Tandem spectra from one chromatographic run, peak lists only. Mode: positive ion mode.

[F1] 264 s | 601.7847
m/z (Th)   intensity
80.0593    241
87.0475    173
89.0635    779
90.0673    65
102.0708   321
117.0924   85
124.0837   320
133.0875   999
144.0794   145
146.0962   261
155.1002   177
166.0903   79
168.1074   149
175.0949   73
177.1111   450
188.1035   68
190.1194   94
199.1270   99
210.1166   82
221.1378   251
254.1423   94
265.1643   92

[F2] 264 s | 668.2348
m/z (Th)   intensity
80.0587    397
87.0506    156
89.0634    843
102.0733   235
117.0940   229
124.0835   639
133.0871   999
146.0943   317
155.0997   602
166.0901   137
168.1099   358
177.1131   833
188.1032   205
190.1181   197
212.1293   184
221.1374   471
232.1260   229
243.1480   143
353.2113   139
481.2507   135
664.5460   145
664.7120   141

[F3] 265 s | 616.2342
m/z (Th)   intensity
80.0595    137
87.0494    250
89.0637    941
90.0676    99
102.0719   278
124.0839   383
133.0870   999
134.0918   127
146.0953   349
155.1004   99
166.0925   141
168.1071   151
177.1130   599
188.1038   190
190.1223   123
199.1276   175
210.1163   207
212.1261   109
221.1383   225
245.9343   132
246.9200   111
276.1553   136

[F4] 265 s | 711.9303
m/z (Th)   intensity
87.0493    166
89.0636    999
124.0814   246
133.0883   997
146.0938   514
155.1001   209
166.0916   137
168.1081   148
177.1112   501
190.1214   196
193.1142   111
199.1024   94
199.1280   242
204.7797   100
212.1328   180
221.1348   485
232.1323   261
254.1384   98
277.1572   107
378.4493   91
451.9244   131
708.8958   98

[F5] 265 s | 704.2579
m/z (Th)   intensity
80.0576    173
87.0471    224
89.0637    838
90.0666    164
102.0737   326
113.0668   131
131.0687   115
133.0891   999
134.0910   202
146.0958   264
155.1031   122
161.1174   137
177.1108   509
190.1198   357
208.1230   122
219.1217   111
221.1360   310
243.1540   266
265.1640   182
279.8175   120
287.1728   137
644.0107   379

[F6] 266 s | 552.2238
m/z (Th)   intensity
80.0595    252
89.0633    999
102.0697   264
124.0835   389
131.0732   119
133.0898   623
144.0790   142
168.1121   203
177.1135   292
188.1028   119
203.1004   163
221.1382   191
225.1179   114
235.7950   165
247.1319   135
265.1588   132
365.6906   117
371.2260   178
413.2352   112
494.1984   109
512.2728   114
529.2097   455

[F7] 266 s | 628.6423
m/z (Th)   intensity
80.0584    336
87.0474    139
89.0637    867
102.0711   241
124.0834   634
131.0707   130
133.0883   999
146.0962   357
155.0994   116
177.1133   736
199.1273   249
221.1347   96
222.1418   141
239.1551   100
251.8218   102
254.1376   96
255.8982   77
283.1818   82
285.1963   82
316.8304   77
320.1760   135
484.7447   82

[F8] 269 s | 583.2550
m/z (Th)   intensity
80.0620    294
89.0659    332
124.0848   404
133.0871   401
168.1117   156
172.0295   107
175.0889   149
177.1159   180
250.2445   118
276.1535   124
297.1208   595
370.2678   107
402.2768   111
428.9826   124
456.8127   118
464.0266   111
517.3651   156
534.5986   138
536.0444   114
580.3641   121
581.2335   142
583.2501   999

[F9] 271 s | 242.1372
m/z (Th)   intensity
81.0782    180
107.0896   99
133.1053   103
138.0731   64
148.0746   68
151.0829   83
158.0660   76
170.0795   105
177.0858   101
187.1083   128
191.1028   128
202.0566   58
206.1299   80
215.1231   270
217.0978   62
224.0723   60
224.1269   487
232.2406   68
233.1312   747
237.0600   60
240.0405   64
242.1365   999

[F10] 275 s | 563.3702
m/z (Th)   intensity
89.0662    222
102.0724   158
113.0027   74
124.0860   100
145.0826   100
158.9451   74
164.0844   81
164.1107   87
177.1184   145
180.9865   106
364.8030   100
365.1342   77
409.1655   74
449.2625   77
475.0081   132
480.1209   81
483.0387   74
488.5399   74
492.4547   81
499.2268   116
530.8306   74
563.3763   999

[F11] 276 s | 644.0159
m/z (Th)   intensity
89.0659    73
166.0938   226
175.0944   118
181.0848   83
199.1331   94
215.0003   92
279.1281   86
330.0838   86
398.2018   73
399.2501   86
448.0046   75
453.2294   92
457.2871   83
465.2713   73
489.7610   83
492.9692   86
538.3833   113
543.6494   110
556.5405   73
559.1505   94
590.1802   81
644.0124   999

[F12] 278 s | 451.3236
m/z (Th)   intensity
107.0864   46
121.1031   52
149.1371   61
161.1343   51
162.1386   42
177.1339   71
201.1687   91
215.1810   65
225.1678   41
239.1873   45
321.2576   90
339.2712   134
414.2996   999
415.3044   326
416.2998   75
432.3128   250
433.3197   77

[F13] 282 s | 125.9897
m/z (Th)   intensity
84.9645    999
85.9667    72
99.0594    58
102.9732   262
103.9172   60
115.9516   74
120.9824   218

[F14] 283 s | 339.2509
m/z (Th)   intensity
85.0298    81
107.0909   33
149.0123   44
158.0170   33
222.9505   74
264.0188   42
266.9947   61
275.1260   40
286.1195   49
287.1137   35
288.1265   44
302.7742   72
306.3209   44
307.0397   37
307.2154   40
317.0752   37
318.9328   35
322.2370   35
330.2875   42
333.2330   37
337.1049   443
339.2556   999

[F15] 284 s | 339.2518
m/z (Th)   intensity
85.0334    57
121.1038   77
126.0212   67
135.9937   54
172.9442   57
187.9821   96
206.9283   70
208.0292   112
210.0939   70
225.1543   61
232.9443   73
250.9489   67
267.9957   57
273.8811   77
281.1483   83
288.9041   93
290.9953   64
325.2210   70
329.2476   93
337.1129   488
337.2101   61
339.2542   999

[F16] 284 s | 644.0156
m/z (Th)   intensity
81.0687    56
205.1300   67
210.1312   106
233.0956   65
337.2018   88
351.0116   56
389.0251   65
492.0763   56
524.1039   98
526.3533   58
529.9297   69
543.5688   67
546.7861   60
556.5209   60
570.2572   67
586.3045   79
591.8726   71
594.4253   56
598.6230   56
602.0280   69
612.0408   69
644.0073   999

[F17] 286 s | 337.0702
m/z (Th)   intensity
187.0953   600
198.9412   457
208.0156   571
220.9390   713
232.9310   600
237.0279   685
244.8807   600
260.2860   542
264.1205   571
271.1185   999
276.2386   457
279.1273   885
281.1436   971
282.1462   713
293.9366   685
294.1199   542
297.9008   600
321.9674   685
330.9173   571
331.2181   571
332.2313   914
333.2107   600

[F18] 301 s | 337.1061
m/z (Th)   intensity
86.9636    69
110.0731   52
117.0702   69
144.0977   50
151.0161   83
177.0051   61
224.1591   63
224.9409   63
233.0460   58
252.8947   61
270.9790   44
301.0135   58
306.9510   66
312.9081   44
315.0751   99
322.8475   63
331.1752   55
335.2219   66
337.1018   999

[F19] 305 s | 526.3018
m/z (Th)   intensity
86.0990    103
88.0441    289
89.0503    110
95.0937    113
106.0551   292
141.9602   100
165.0923   113
165.1673   110
177.1138   116
182.1686   110
263.8893   93
285.2640   113
296.0915   103
341.3036   999
342.3111   302
343.3184   106
354.2936   103
354.3333   129
355.0857   96
399.0910   123
421.2649   279
508.2851   96

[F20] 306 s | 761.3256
m/z (Th)   intensity
197.1145   41
226.1031   43
241.1372   124
271.1462   85
299.1412   985
300.1158   57
300.1427   170
301.1463   45
475.1709   999
476.1718   296
477.1773   62
583.2496   72

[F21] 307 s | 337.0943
m/z (Th)   intensity
87.0854    713
115.0595   685
121.1036   599
125.1311   828
140.0611   628
201.0076   742
201.1282   628
207.0717   742
208.9762   999
233.1216   571
248.1744   542
273.1375   656
280.0401   856
282.8977   828
284.6873   685
293.1055   599
295.1560   571
312.9154   628
321.2103   571
327.1223   742
330.9095   713
331.2162   942

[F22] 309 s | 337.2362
m/z (Th)   intensity
138.0017   112
155.0184   145
166.9167   156
179.0415   128
180.0069   139
189.0098   229
197.1220   145
197.9863   173
199.9769   112
213.0620   139
222.0539   156
254.1206   128
254.9274   184
304.0714   117
310.9160   134
311.0548   162
311.9286   117
313.2063   139
319.9196   123
327.1578   139
335.2147   190
337.2333   999

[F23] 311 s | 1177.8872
m/z (Th)   intensity
357.2801   999
358.2831   258
375.2890   121
785.5959   356
786.5959   173

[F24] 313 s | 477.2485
m/z (Th)   intensity
117.0095   82
159.9740   75
205.0004   80
219.0858   82
319.1707   77
343.1591   97
386.0062   80
395.2364   102
396.2340   77
408.7468   77
413.2362   407
415.2859   127
431.2484   275
442.2253   82
449.1988   102
449.2618   999
450.2514   220
451.2662   117
465.2101   87
467.2593   297
469.3892   100
472.2669   77

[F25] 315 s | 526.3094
m/z (Th)   intensity
137.1363   95
156.0158   95
165.0951   84
186.0156   87
187.0038   84
271.0616   128
339.2677   126
339.2937   142
341.3060   999
342.3109   204
354.3050   218
362.9476   89
400.0875   98
413.1725   89
421.2774   246
422.2675   84
459.0594   87
495.2471   92
499.9935   87
508.3133   148
523.3688   84
526.3129   181

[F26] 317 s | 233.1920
m/z (Th)   intensity
85.1093    71
125.0405   46
135.1228   82
140.9197   103
155.0603   71
161.1385   71
169.9641   44
173.0117   76
173.0986   52
190.0164   68
191.0063   54
192.0945   57
199.0633   63
207.0340   57
207.0546   49
208.9543   103
216.9885   112
217.1557   166
233.1929   999

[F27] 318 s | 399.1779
m/z (Th)   intensity
80.9516    80
115.9659   104
130.0618   100
181.0926   120
197.0145   87
275.0037   104
326.2272   114
333.9641   87
340.7141   100
350.9474   90
355.0293   84
358.6785   97
366.9971   157
376.8506   94
376.9980   104
382.2713   110
383.3337   107
384.3083   167
391.0418   107
396.0002   110
397.3451   87
399.1799   999

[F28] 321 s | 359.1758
m/z (Th)   intensity
76.9777    54
133.0679   42
134.9996   42
147.0001   54
149.0143   70
156.0388   182
158.0314   38
159.1166   38
165.0475   38
192.0372   40
228.0640   38
237.0600   45
278.1536   63
306.8773   38
321.0610   40
331.1889   47
338.0107   42
339.0032   44
341.2513   44
347.1138   41
357.2732   87
359.1725   999

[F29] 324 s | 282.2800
m/z (Th)   intensity
97.0696    419
97.1099    405
107.0925   540
113.0616   284
114.0990   419
122.0274   351
125.0995   324
127.1205   459
139.1135   797
154.9432   486
166.9444   419
172.9579   324
202.8921   351
221.9332   365
229.9431   311
247.2363   324
252.2728   999
253.2794   459
253.9264   459
262.1151   324
262.1337   473
269.0252   446

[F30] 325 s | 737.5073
m/z (Th)   intensity
133.9738   26
154.0271   34
163.0770   25
167.1764   34
175.9566   25
184.0710   40
204.0876   30
280.1703   24
341.1479   29
361.0394   26
369.1361   38
424.8329   25
426.0538   26
453.9971   26
503.3103   38
527.0323   24
549.4682   25
567.4940   25
646.1092   27
667.0937   30
696.0999   25
737.4995   999

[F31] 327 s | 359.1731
m/z (Th)   intensity
93.0724    78
94.0756    76
131.0071   83
147.0299   61
161.0118   118
172.9748   85
176.9983   61
190.1649   87
191.0243   106
217.0445   66
228.0630   111
241.2268   73
278.1404   111
293.0540   132
296.8983   78
303.0598   64
311.0663   64
340.1912   83
341.2525   85
350.1813   73
355.2267   85
359.1754   999

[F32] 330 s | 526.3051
m/z (Th)   intensity
88.0440    352
106.0365   101
131.1293   132
139.1549   94
155.0140   189
173.0226   141
260.0582   151
283.1087   94
301.1187   97
338.4102   113
340.0853   101
341.3070   999
342.3128   116
343.3155   151
344.2013   97
346.0434   85
418.7249   104
421.2547   220
451.9781   122
508.2678   126
508.3057   138
509.3027   107

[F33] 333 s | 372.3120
m/z (Th)   intensity
76.0465    85
85.0328    283
86.0368    76
121.1085   120
133.1061   99
144.1095   79
153.0306   79
159.0276   70
161.1256   76
201.9442   117
244.9280   96
251.9266   99
263.2387   333
318.9987   96
338.1851   85
338.2682   96
340.0089   149
349.0026   73
351.1615   76
355.2847   70
370.3060   172
372.3074   999

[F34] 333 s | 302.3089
m/z (Th)   intensity
83.0902    97
88.0398    47
95.0913    49
117.9967   47
176.0003   45
207.0218   59
218.0344   56
237.0318   54
247.9824   47
251.2467   47
252.2684   118
254.2886   122
260.2401   54
264.2708   71
267.3003   54
282.2798   999
283.2874   290
284.2956   330
285.2878   49
287.0865   57
295.9002   57
300.2939   70

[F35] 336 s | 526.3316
m/z (Th)   intensity
88.0442    115
89.0379    71
106.0553   172
155.0101   216
173.0220   145
184.0565   63
194.9071   76
224.1469   71
226.9406   74
338.8525   71
339.2877   142
341.2570   87
341.3038   999
342.3098   213
343.3145   186
354.3036   183
421.2713   464
485.0899   65
485.2491   134
487.5354   68
508.3110   87
524.3548   87

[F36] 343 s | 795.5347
m/z (Th)   intensity
89.0622    71
194.9318   69
225.1600   62
253.9544   62
283.8678   71
406.0927   67
407.2789   76
421.1837   62
447.8393   64
460.8854   57
538.5251   90
539.5317   78
604.0498   83
662.2001   67
725.9659   64
729.4969   110
752.1375   67
768.9681   57
775.3013   64
776.6186   73
778.1290   64
795.5433   999

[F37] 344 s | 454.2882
m/z (Th)   intensity
81.0717    92
85.1050    102
147.0340   112
160.0117   102
164.0929   85
181.0789   85
184.0777   191
190.9693   116
265.1064   92
282.2825   116
285.2443   95
313.2077   82
313.2712   999
314.2783   269
315.0035   99
345.8460   116
365.0873   85
386.0028   99
402.1222   82
431.0479   82
434.6619   89
454.2940   133

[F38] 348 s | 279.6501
m/z (Th)   intensity
81.0740    999
86.1011    558
104.1096   453
125.0059   546
129.0712   337
136.9342   732
139.0355   395
149.1333   337
163.0769   337
166.0653   476
177.1258   302
184.0787   593
190.9675   302
198.9734   488
201.0097   337
203.0762   290
204.0769   337
240.1027   349
240.1278   349
243.1340   372
255.0160   302
278.1281   337

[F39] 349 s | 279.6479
m/z (Th)   intensity
79.0594    406
81.0735    213
104.1085   419
105.1175   412
112.9919   580
136.9355   548
139.0370   213
148.0407   206
154.9431   438
159.0540   213
166.0464   206
167.0489   406
180.9570   200
184.0775   999
192.9643   206
198.9740   213
210.0336   258
216.9779   393
240.1025   580
241.1014   322
250.1069   297
252.1375   406

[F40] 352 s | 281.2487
m/z (Th)   intensity
81.0754    295
83.0908    426
86.1026    443
97.1073    437
104.1092   863
109.1034   323
111.1210   250
112.9958   255
125.0028   380
131.0078   284
149.0113   284
154.9424   255
167.0444   494
167.1453   238
169.0546   295
184.0763   641
199.1718   261
240.1046   857
245.2316   879
250.1050   307
263.2428   307
281.2504   999

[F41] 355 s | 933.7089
m/z (Th)   intensity
319.1971   79
337.2064   436
338.2088   73
343.2218   81
355.2167   999
356.2201   186
373.2281   49
635.4565   878
636.4603   357
637.4603   67

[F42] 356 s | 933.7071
m/z (Th)   intensity
319.1953   92
337.2064   458
338.2096   94
343.2234   62
355.2169   999
356.2200   188
373.2302   60
635.4556   954
636.4593   352
637.4650   79

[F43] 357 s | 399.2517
m/z (Th)   intensity
83.0954    131
85.0332    316
98.9883    109
101.1004   271
157.9747   96
199.0760   939
210.1728   124
243.0700   96
244.1054   109
277.0690   134
299.1599   999
300.1678   99
316.2236   105
337.2086   281
338.2047   172
343.2207   99
355.2185   348
361.8015   121
376.0083   105
384.1940   99
397.2964   641
399.2554   578

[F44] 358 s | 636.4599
m/z (Th)   intensity
261.1031   124
319.1969   184
337.2068   734
338.2092   145
339.2108   42
343.2197   68
355.2172   999
356.2221   249
357.2237   55
373.2292   107
636.4619   297

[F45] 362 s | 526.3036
m/z (Th)   intensity
88.0448    119
90.0651    64
106.0542   294
130.0882   69
155.0154   69
184.0774   192
228.9813   74
242.2749   69
264.1271   78
267.2693   104
277.0985   69
341.3074   999
342.3099   401
421.2752   249
423.2731   69
433.1117   66
463.2188   159
508.3032   256
510.1632   69
524.2917   150
524.3802   159
526.3102   142

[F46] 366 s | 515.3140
m/z (Th)   intensity
86.1021    175
104.1111   706
105.1119   34
140.0717   30
146.9850   102
162.9504   65
164.9948   37
180.9571   35
184.0781   82
240.1015   84
313.2758   238
459.2503   750
460.2490   173
467.2088   35
475.2156   55
478.3362   84
479.3296   45
485.7791   72
515.3149   999

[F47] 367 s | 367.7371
m/z (Th)   intensity
85.0341    128
104.1121   541
112.9927   133
130.0306   128
131.0047   153
133.1006   128
167.0474   128
184.0742   187
240.1030   138
257.1383   187
273.0150   187
275.1541   330
276.9121   128
277.1211   310
277.1539   999
281.1030   162
286.1620   315
293.1639   217
297.1441   138
319.1675   231
322.1253   138
348.6841   153

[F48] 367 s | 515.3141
m/z (Th)   intensity
86.1009    71
104.1113   442
125.0059   31
146.9840   52
162.9514   29
180.9633   34
228.9815   29
313.2750   122
459.2495   653
460.2533   70
485.7857   50
515.3168   999

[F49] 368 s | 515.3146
m/z (Th)   intensity
86.1015    139
104.1106   825
105.1139   68
140.0703   41
146.9817   120
180.9631   40
184.0777   77
216.9798   45
239.2355   41
240.1042   43
313.2754   168
314.2816   49
335.2785   42
415.2226   41
449.2307   38
459.2479   847
460.2537   150
478.2817   42
478.3253   117
479.3397   80
486.2786   69
515.3136   999

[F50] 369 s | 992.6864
m/z (Th)   intensity
104.1113   322
155.9731   49
184.0760   644
193.0206   53
289.1381   55
297.1225   49
311.0670   53
313.2718   83
327.9163   51
429.5178   51
478.3365   158
485.7968   55
496.2692   83
496.3407   999
496.4134   46
497.3474   274
498.3014   65
510.3614   55
515.3057   106
667.2155   53
845.1991   47
992.6744   387

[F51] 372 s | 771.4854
m/z (Th)   intensity
86.1011    103
184.0768   152
185.0878   111
195.0230   76
205.0602   73
260.0485   67
274.9281   70
291.0048   70
317.1938   73
331.1719   73
331.2025   91
334.0963   76
339.1465   120
427.2028   82
430.9822   105
536.1619   73
578.5440   91
656.2801   73
685.3738   138
745.4758   85
769.3486   76
771.4918   999

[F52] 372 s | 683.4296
m/z (Th)   intensity
104.1111   165
210.9554   72
227.1273   79
242.1342   113
277.1537   120
295.9524   82
328.0695   82
331.9201   76
377.1724   86
391.3196   110
438.2880   86
439.2180   76
472.0174   137
478.1636   86
496.3252   96
498.2744   76
514.4199   141
546.1067   110
597.0366   117
634.7011   79
681.4417   189
683.4280   999

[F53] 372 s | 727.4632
m/z (Th)   intensity
104.1143   181
119.0919   53
140.0719   68
170.8613   57
171.0715   75
197.0540   55
237.0974   68
254.0743   66
273.0940   66
357.1372   55
364.1224   79
420.8157   66
467.2028   57
476.0391   62
479.2726   64
489.3007   62
555.4239   62
613.7645   57
641.3510   75
659.1301   55
678.9446   55
727.4609   999

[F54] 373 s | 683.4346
m/z (Th)   intensity
104.1092   46
179.0865   48
199.0957   70
204.0785   39
269.2467   48
271.1575   70
308.9465   43
355.4130   61
361.2161   70
444.0219   57
455.2237   55
459.2424   43
483.2450   46
507.1350   45
508.7751   71
547.0886   52
577.1929   57
597.3170   70
632.6999   45
637.9971   54
669.5898   52
683.4368   999

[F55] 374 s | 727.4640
m/z (Th)   intensity
104.1105   28
163.0162   32
171.0650   27
180.9525   27
184.0744   62
204.0388   27
213.1097   49
215.0995   28
229.0997   31
244.9549   40
259.1067   36
303.6671   54
380.6778   30
386.9828   33
458.8702   28
482.7509   28
554.3539   32
630.7205   39
724.3991   30
724.5007   50
724.7867   39
727.4617   999

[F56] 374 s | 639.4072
m/z (Th)   intensity
159.1367   33
184.0779   25
288.1483   34
295.0698   25
325.6887   30
355.0324   29
374.0013   53
403.1444   25
425.3103   37
427.7466   30
445.2509   30
473.0106   30
491.1642   30
496.7584   31
508.1856   34
517.2502   38
518.3238   30
523.0643   29
553.3010   26
567.3132   30
583.4905   37
639.4112   999

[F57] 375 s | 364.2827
m/z (Th)   intensity
133.0811   45
182.0388   56
213.1283   54
214.1180   67
222.1508   36
237.0326   38
262.2470   52
286.1201   47
294.9410   67
295.1111   54
317.9688   40
327.7379   54
328.9571   63
335.2160   52
340.8806   54
347.2838   38
359.2574   78
364.2824   999

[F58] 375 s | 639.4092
m/z (Th)   intensity
104.0254   16
166.0989   19
184.0747   23
185.0781   16
250.0216   20
295.2244   17
313.2803   16
352.2628   18
375.2027   30
398.8936   16
413.1725   20
421.1854   22
451.7288   23
486.2764   21
487.6655   24
553.3018   18
554.2952   16
567.3437   17
596.0081   18
634.8640   21
637.2875   26
639.4080   999

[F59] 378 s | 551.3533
m/z (Th)   intensity
106.0533   25
184.0799   61
191.1050   19
208.1310   23
215.0940   28
256.1669   27
283.0027   21
321.1790   20
339.1926   25
339.2271   24
341.3188   27
345.2382   21
373.2417   25
449.3046   19
494.8322   21
496.7784   29
533.4550   20
548.3094   22
548.3342   21
548.3881   45
549.3345   23
551.3560   999

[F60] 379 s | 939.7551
m/z (Th)   intensity
321.2104   97
339.2219   408
340.2248   77
345.2393   105
357.2322   453
358.2357   87
375.2424   197
376.2454   41
639.4872   999
640.4907   364
641.4919   83

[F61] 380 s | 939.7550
m/z (Th)   intensity
321.2111   97
339.2219   454
340.2247   89
345.2380   141
357.2319   500
358.2357   92
375.2423   207
376.2445   43
639.4877   999
640.4906   388
641.4946   85

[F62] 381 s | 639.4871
m/z (Th)   intensity
321.2114   148
322.2106   31
339.2221   560
340.2232   137
341.2260   40
357.2333   599
358.2374   70
359.2334   38
375.2442   268
376.2478   62
639.4877   999

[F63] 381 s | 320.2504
m/z (Th)   intensity
85.1081    422
127.0863   377
127.1537   777
139.1149   466
151.1557   688
191.1837   621
194.1112   644
195.1740   422
199.1764   754
207.0608   621
213.0886   555
229.1189   444
241.1119   444
244.0967   533
265.2240   621
265.2517   977
267.0779   488
275.1013   710
284.2693   422
303.1905   999
304.1868   444
307.1241   510

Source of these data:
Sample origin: Homo sapiens
Mass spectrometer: impact
This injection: extract: ethanol-water (9:1); time: day 6; clinical group: healthy; method: C18 reverse phase, ESI positive, Maxis Impact HD; material: feces
Dataset: Malawi Legume Study
Keywords: Stool, metabolomics
Accession: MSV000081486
